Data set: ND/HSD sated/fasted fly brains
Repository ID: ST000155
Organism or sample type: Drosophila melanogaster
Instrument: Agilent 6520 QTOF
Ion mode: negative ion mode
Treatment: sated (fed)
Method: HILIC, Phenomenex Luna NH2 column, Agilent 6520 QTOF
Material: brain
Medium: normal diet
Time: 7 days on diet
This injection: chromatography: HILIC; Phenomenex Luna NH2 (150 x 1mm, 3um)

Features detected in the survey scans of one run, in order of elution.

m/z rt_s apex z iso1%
214.923 889 7.2e2 - -
217.001 890 1.1e3 - -
233.046 890 8.4e2 - -
325.019 890 8.1e2 - -
285.097 890 7.2e2 - -
251.058 891 6.7e2 - -
156.988 892 9.3e2 - -
263.068 893 1.1e3 - -
150.940 893 7.2e2 - -
196.902 894 6.7e2 - -
193.048 895 6.9e2 - -
203.057 896 1.1e3 - -
188.902 896 8.2e2 - -
146.101 898 2.0e3 - -
176.927 898 1.0e3 - -
336.897 899 1.2e3 - -
339.033 900 6.7e2 - -
167.079 901 1.5e3 - -
254.957 901 1.3e3 - -
217.004 901 1.0e3 - -
294.887 902 7.6e2 - -
155.061 902 6.8e2 - -
247.041 903 1.4e3 - -
176.044 903 1.2e3 - -
270.882 903 1.0e3 - -
292.892 904 2.3e3 - -
247.044 904 1.3e3 - -
156.984 904 8.3e2 - -
288.910 907 1.1e3 - -
227.102 908 1.1e3 - -
283.264 909 1.1e3 - -
199.170 909 8.1e2 - -
214.920 909 8.0e2 - -
253.022 909 7.9e2 - -
177.040 909 6.7e2 - -
227.201 910 9.1e2 - -
185.090 911 1.5e3 - -
270.882 911 1.4e3 - -
208.932 911 1.2e3 - -
248.868 911 7.3e2 - -
